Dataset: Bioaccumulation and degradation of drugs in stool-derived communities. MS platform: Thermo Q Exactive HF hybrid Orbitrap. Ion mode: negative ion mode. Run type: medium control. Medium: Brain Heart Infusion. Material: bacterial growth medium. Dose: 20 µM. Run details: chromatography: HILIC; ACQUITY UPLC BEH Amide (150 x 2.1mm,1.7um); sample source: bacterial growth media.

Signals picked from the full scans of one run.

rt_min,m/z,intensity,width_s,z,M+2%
2.21,295.052,1.6e5,2,-,-
2.21,419.170,1.6e5,2,-,-
2.22,402.118,1.3e6,2,1,-
2.22,180.066,1.2e6,2,1,-
2.22,392.106,1.2e6,3,-,-
2.22,302.151,1.2e6,2,1,-
2.22,256.119,9.7e5,3,-,-
2.22,259.049,9.0e5,2,-,-
2.22,193.815,8.7e5,3,-,-
2.22,463.197,7.2e5,2,1,39
2.22,92.927,7.2e5,5,-,-
2.22,266.092,7.2e5,3,-,-
2.22,687.421,7.1e5,3,1,-
2.22,197.012,6.9e5,3,-,-
2.22,592.292,6.8e5,3,-,-
2.22,159.845,6.1e5,4,-,-
2.22,360.133,5.6e5,2,-,-
2.22,338.128,5.5e5,3,-,-
2.22,324.157,5.4e5,4,-,-
2.22,166.017,5.4e5,2,-,-
2.22,164.874,5.3e5,4,-,-
2.22,352.182,4.0e5,4,-,-
2.22,292.096,3.7e5,3,-,-
2.22,602.331,3.6e5,2,-,-
2.22,185.165,3.5e5,3,-,-
2.22,230.067,3.5e5,3,-,-
2.22,259.130,3.5e5,3,-,-
2.22,116.017,3.2e5,2,-,-
2.22,301.070,3.0e5,2,-,-
2.22,228.087,2.9e5,4,-,-
2.22,172.842,2.7e5,5,-,-
2.22,302.066,2.7e5,3,-,-
2.22,320.125,2.6e5,2,-,-
2.22,254.016,2.5e5,2,-,-
2.22,174.839,2.5e5,5,-,-
2.22,214.072,2.5e5,8,-,-
2.22,111.008,2.5e5,3,-,-
2.22,333.130,2.3e5,5,-,-
2.22,594.289,2.2e5,2,-,-
2.22,269.037,2.2e5,3,-,-
2.22,382.193,2.1e5,2,-,-
2.22,250.039,1.9e5,2,-,-
2.22,285.000,1.9e5,6,-,-
2.22,241.083,1.7e5,5,-,-
2.22,308.102,1.6e5,4,-,-
2.22,203.799,1.4e5,5,-,-
2.22,256.130,1.3e5,3,-,-
2.22,551.284,1.3e5,3,-,-
2.22,380.141,1.2e6,2,-,-
2.22,356.129,1.2e6,3,1,-
2.22,230.115,8.6e5,2,-,-
2.22,177.040,8.2e5,4,-,-
2.22,427.220,8.1e5,3,1,-
2.22,132.946,7.5e5,4,-,-
2.22,210.931,7.4e5,3,-,-
2.22,164.798,5.4e5,5,-,-
2.22,272.125,5.0e5,2,-,-
2.22,394.102,4.3e5,3,-,-
2.22,482.298,4.2e5,2,-,-
2.22,127.025,4.1e5,2,-,-
2.22,234.044,4.0e5,3,-,-
2.22,230.153,3.8e5,4,-,-
2.22,183.015,3.8e5,3,-,-
2.22,132.867,3.7e5,6,-,-
2.22,469.231,3.4e5,3,-,-
2.22,407.113,3.4e5,2,-,-
2.22,236.929,3.2e5,3,-,-
2.22,72.942,3.2e5,3,-,-
2.22,289.141,2.5e5,5,-,-
2.22,227.033,2.4e5,3,-,-
2.22,449.181,2.3e5,5,-,-
2.22,285.146,2.0e5,5,-,-
2.22,66.283,1.8e5,3,-,-
2.22,66.284,1.8e5,3,-,-
2.22,268.089,1.7e5,2,-,-
2.22,451.178,1.7e5,4,-,-
2.22,74.536,1.5e5,3,-,-
2.22,185.031,1.5e5,5,-,-
2.22,372.156,1.5e5,2,-,-
2.22,161.417,1.5e5,5,-,-
2.22,74.535,1.4e5,3,-,-
2.22,154.868,1.4e5,3,-,-
2.22,199.857,1.4e5,5,-,-
2.22,374.140,1.4e5,3,-,-
2.22,232.119,1.3e5,3,-,-
2.23,427.185,1.4e6,4,-,-
2.23,153.868,1.1e6,4,-,-
2.23,417.218,8.2e5,3,-,-
2.23,453.195,7.1e5,3,-,-
2.23,155.865,6.6e5,4,-,-
2.23,70.945,4.4e5,3,-,-
2.23,328.113,3.3e5,2,-,-
2.23,455.191,2.6e5,2,-,-
2.23,270.146,2.2e5,3,-,-
2.23,285.076,2.1e5,4,-,-
2.23,219.008,2.1e5,3,-,-
2.23,83.530,1.9e5,3,-,-
2.23,407.207,1.8e5,5,-,-
2.23,254.162,1.8e5,3,-,-
2.23,468.246,1.6e5,5,-,-
2.23,83.529,1.6e5,3,-,-
2.23,320.135,1.5e5,3,-,-
2.24,290.139,8.0e5,2,-,-
2.24,372.144,5.5e5,2,-,-
2.24,326.115,4.0e5,3,-,-
2.24,136.891,3.5e5,3,-,-
2.24,140.975,3.4e5,3,-,-
2.24,292.136,3.0e5,2,-,-
2.24,363.111,2.7e5,2,-,-
2.24,274.141,2.7e5,3,-,-
2.24,261.055,2.6e5,3,-,-
2.24,651.326,2.3e5,3,-,-
2.24,264.099,2.0e5,3,-,-
2.24,329.127,1.2e6,3,1,27
2.24,134.894,9.4e5,4,-,-
2.24,368.102,6.5e5,3,1,-
2.24,332.126,5.7e5,3,-,-
2.24,327.135,4.4e5,2,-,-
2.24,87.972,2.6e5,3,-,-
2.25,82.971,1.2e6,3,-,-
2.25,142.972,3.9e5,3,-,-
2.25,428.189,2.7e5,3,-,-
2.25,193.978,2.5e5,3,-,-
2.25,157.862,2.1e5,4,-,-
2.25,78.958,1.9e5,3,-,-
2.25,89.969,1.9e5,3,-,-
2.25,479.265,1.6e5,2,-,-
2.26,160.878,1.5e6,3,-,-
2.26,162.832,9.9e5,5,-,-
2.26,251.059,5.8e5,2,-,-
2.26,174.946,5.5e5,3,-,-
2.26,373.177,4.9e5,2,-,-
2.26,215.082,4.1e5,2,-,-
2.26,279.099,3.8e5,2,-,-
2.26,319.094,2.9e5,5,-,-
2.26,156.847,2.5e5,2,-,-
2.26,265.083,2.2e5,3,-,-
2.26,146.045,1.9e5,5,-,-
2.26,231.045,1.8e5,2,-,-
2.27,330.113,1.4e6,2,-,-
2.27,200.067,1.1e6,2,-,-
2.27,259.816,1.0e6,2,-,-
2.27,328.094,9.5e5,2,-,-
2.27,221.024,8.9e5,2,-,-
2.27,165.836,8.7e5,5,-,-
2.27,162.830,8.4e5,5,-,-
2.27,238.041,8.2e5,2,-,-
2.27,160.834,8.0e5,5,-,-
2.27,370.154,6.3e5,3,-,-
2.27,362.185,6.1e5,2,-,-
2.27,334.177,5.5e5,3,-,-
2.27,170.056,5.0e5,3,-,-
2.27,488.262,4.8e5,3,-,-
2.27,320.102,4.3e5,1,-,-
2.27,429.182,4.2e5,4,-,-
2.27,152.002,3.9e5,2,-,-
2.27,94.924,3.8e5,5,-,-
2.27,228.037,3.7e5,3,-,-
2.27,425.192,3.7e5,3,-,-
2.27,239.044,3.6e5,1,-,-
2.27,330.167,3.5e5,2,-,-
2.27,290.104,3.2e5,2,-,-
2.27,88.003,3.1e5,5,-,-
2.27,254.067,2.8e5,2,-,-
2.27,309.109,2.3e5,2,-,-
2.27,162.825,2.0e5,5,-,-
2.27,199.072,1.4e5,2,-,-
2.27,285.157,1.4e5,2,-,-
2.27,286.141,1.3e6,2,-,-
2.27,182.031,1.3e6,3,-,-
2.27,405.155,1.3e6,2,1,32
2.27,117.018,1.2e6,6,-,-
2.27,205.839,1.1e6,1,-,-
2.27,245.114,1.1e6,2,-,-
2.27,207.836,9.4e5,2,-,-
2.27,369.178,9.2e5,2,1,-
2.27,231.931,6.9e5,2,-,-
2.27,162.847,6.2e5,2,-,-
2.27,300.157,5.5e5,2,-,-
2.27,442.231,5.5e5,1,-,-
2.27,316.151,5.2e5,5,-,-
2.27,160.850,5.1e5,4,-,-
2.27,527.192,5.0e5,2,-,-
2.27,231.098,4.9e5,4,-,-
2.27,301.947,4.7e5,2,-,-
2.27,167.001,4.3e5,2,-,-
2.27,209.834,4.1e5,1,-,-
2.27,212.056,4.0e5,2,-,-
2.27,483.246,4.0e5,5,-,-
2.27,252.112,3.9e5,2,-,-
2.27,423.181,3.8e5,4,-,-
2.27,159.029,2.9e5,2,-,-
2.27,462.246,2.8e5,2,-,-
2.27,245.078,2.6e5,2,-,-
2.27,322.118,2.5e5,2,-,-
2.27,183.082,2.3e5,5,-,-
2.27,328.152,2.3e5,2,-,-
2.27,134.864,2.2e5,6,-,-
2.27,257.114,2.1e5,2,-,-
2.27,491.215,1.9e5,2,-,-
